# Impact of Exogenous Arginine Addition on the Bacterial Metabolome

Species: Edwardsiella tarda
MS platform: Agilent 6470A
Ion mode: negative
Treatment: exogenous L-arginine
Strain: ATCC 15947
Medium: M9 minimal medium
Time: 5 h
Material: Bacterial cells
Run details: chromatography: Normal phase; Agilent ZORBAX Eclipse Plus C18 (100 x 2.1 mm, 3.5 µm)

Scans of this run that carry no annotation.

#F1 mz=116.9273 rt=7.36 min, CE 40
99.925,177
100.925,29
116.928,999

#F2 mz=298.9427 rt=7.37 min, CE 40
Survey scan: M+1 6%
72.921,23
78.958,67
79.956,205
94.924,51
98.955,78
152.995,101
190.994,36
210.999,28
218.987,27
233.968,26
238.993,57
250.995,47
259.000,58
267.233,87
278.983,175
298.943,999

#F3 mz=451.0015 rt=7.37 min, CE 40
56.056,281
78.958,463
110.975,649
219.766,598
253.218,999
262.221,262
283.227,799
283.265,768
350.986,334
390.985,410
410.990,383

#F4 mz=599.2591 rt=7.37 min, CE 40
65.061,82
78.958,189
110.985,145
167.010,91
218.161,999
223.816,99
243.799,115
295.264,931
385.811,135
463.285,419
531.269,181
557.684,131

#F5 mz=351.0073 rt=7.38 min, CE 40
85.037,263
178.992,307
198.997,246
220.949,999
224.132,199
226.993,391
247.000,225
290.987,777
302.986,345
310.993,455
330.982,408

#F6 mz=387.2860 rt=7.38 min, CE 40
63.052,89
75.951,112
102.055,422
108.063,94
112.977,94
112.984,555
114.989,183
115.077,97
126.089,93
128.837,87
136.894,200
145.833,91
202.991,108
216.990,123
217.764,999
217.789,280
243.006,137
282.982,159
290.985,180
306.982,135
326.989,193
346.991,165
366.983,323

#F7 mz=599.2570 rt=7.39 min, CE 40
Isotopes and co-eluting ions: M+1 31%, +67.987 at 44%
71.090,103
77.077,91
78.958,158
101.064,79
146.937,99
167.010,130
174.991,94
295.264,999
296.267,85
463.282,552
531.267,206
546.694,102

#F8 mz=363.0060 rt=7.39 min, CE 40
74.927,73
99.924,129
114.988,185
130.982,568
158.977,999
219.220,626
226.966,507
249.796,86
266.987,98
302.988,286
322.992,291
342.992,155

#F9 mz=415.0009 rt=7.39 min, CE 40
139.125,445
218.855,508
218.901,999
218.939,381
224.836,639
224.858,651
240.988,729
314.987,886
326.986,880
328.984,609
366.993,514
374.989,794
394.991,726

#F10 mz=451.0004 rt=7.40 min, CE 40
66.939,200
78.958,326
80.964,324
110.974,394
140.909,234
178.963,258
253.217,359
283.228,718
283.261,516
291.299,238
318.067,279
390.986,643
410.987,370
450.994,999

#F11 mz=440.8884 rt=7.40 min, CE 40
146.960,723
174.955,999
224.842,243
224.865,292
304.915,925
316.910,236
400.990,318
420.988,329

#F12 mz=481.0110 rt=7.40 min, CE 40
78.958,110
101.949,95
218.252,999
253.218,250
277.058,87
283.229,247
420.990,123
452.111,91

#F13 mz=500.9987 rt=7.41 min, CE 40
60.064,319
74.896,330
218.260,741
241.206,345
284.967,377
409.997,381
439.214,362
460.992,490
501.000,999

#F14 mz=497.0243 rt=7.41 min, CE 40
78.958,503
146.827,363
152.994,522
246.999,342
269.212,999
377.453,373
456.689,396
476.988,382

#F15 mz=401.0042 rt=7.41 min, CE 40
64.938,82
112.984,262
190.992,94
210.033,100
218.203,999
247.751,84
256.984,113
259.195,98
264.989,105
276.991,139
296.997,86
320.996,121
340.984,205
360.991,201
381.004,83

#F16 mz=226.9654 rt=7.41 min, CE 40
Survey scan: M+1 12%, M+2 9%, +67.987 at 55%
70.998,53
86.993,118
92.995,103
102.988,164
114.988,186
118.918,43
130.982,884
131.984,50
142.992,141
158.978,999
159.005,43
160.851,40
162.998,64
170.204,37
178.991,93
206.988,96
207.006,51
210.039,42

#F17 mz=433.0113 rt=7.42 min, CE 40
69.005,154
78.945,153
133.952,143
220.914,844
231.968,157
240.987,229
268.943,328
284.973,939
308.998,182
326.986,200
352.987,232
364.987,214
392.990,189
433.009,999

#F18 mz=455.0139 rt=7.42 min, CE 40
53.016,386
69.077,378
72.027,412
95.070,472
112.985,722
210.868,419
287.224,597
290.987,849
306.977,483
326.987,606
374.985,492
414.980,999
434.995,409

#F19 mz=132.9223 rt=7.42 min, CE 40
100.932,35
115.919,999
116.919,93
117.917,62
132.922,116

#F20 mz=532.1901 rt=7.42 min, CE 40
78.958,147
110.984,89
167.010,58
199.170,999
219.014,287
219.040,87
267.234,58
295.264,205
296.268,569
322.148,49
396.215,429
463.293,54
464.206,135
464.286,637

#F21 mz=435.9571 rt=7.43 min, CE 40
78.958,146
79.956,52
110.984,99
167.011,70
185.021,64
220.029,209
228.944,37
267.197,208
267.232,999
268.202,43
268.236,138
269.213,178
311.974,168
346.920,90
363.282,36
435.955,168

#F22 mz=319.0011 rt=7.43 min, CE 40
112.984,631
114.989,343
116.995,214
136.894,168
154.992,178
182.987,186
214.993,256
232.981,157
238.991,198
278.984,999
290.985,212
298.993,578

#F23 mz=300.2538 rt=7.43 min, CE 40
69.011,56
78.958,185
99.925,70
136.931,147
164.926,428
174.954,93
187.941,121
231.931,124
232.984,91
233.735,55
240.990,149
260.997,79
280.982,55
300.254,999

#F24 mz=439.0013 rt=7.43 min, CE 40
54.952,135
58.994,130
60.994,148
73.991,126
78.958,171
106.922,126
121.844,118
129.032,140
145.907,147
166.922,148
206.808,133
218.164,526
218.191,999
231.227,133
252.207,199
263.174,161
265.197,160
269.212,291
270.215,921
271.226,500
346.928,127
348.919,556
398.995,154

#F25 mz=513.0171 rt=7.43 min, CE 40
78.958,555
104.953,419
137.042,130
152.995,742
218.157,274
218.190,365
224.840,204
253.218,302
267.232,999
268.235,234
285.244,340
452.993,137
492.997,220

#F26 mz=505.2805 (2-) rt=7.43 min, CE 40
78.958,270
83.564,75
152.995,302
161.521,76
164.927,352
174.956,113
219.085,713
223.006,97
232.913,132
253.216,669
267.232,640
269.212,999
274.249,82
290.988,94
300.904,81
303.434,108
340.983,200
346.922,110
376.991,123
424.986,121
437.231,799
464.993,202
484.995,167
487.027,123
505.284,192

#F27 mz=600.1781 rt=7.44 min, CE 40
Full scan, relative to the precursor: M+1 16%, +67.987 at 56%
78.958,145
112.985,156
199.170,999
203.771,69
219.095,390
219.121,125
269.784,74
296.267,161
396.214,400
464.204,193
464.284,136
579.042,77

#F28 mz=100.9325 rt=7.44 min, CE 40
67.906,9
83.952,11
86.000,62
100.932,999

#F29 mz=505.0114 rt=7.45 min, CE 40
50.957,124
55.949,131
78.958,356
152.995,310
164.926,226
174.956,205
219.018,999
253.216,458
267.233,480
269.212,754
340.980,176
437.233,540

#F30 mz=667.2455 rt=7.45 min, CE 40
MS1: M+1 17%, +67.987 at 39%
78.958,211
112.984,265
167.010,214
295.264,999
463.285,557
512.133,182
531.270,251
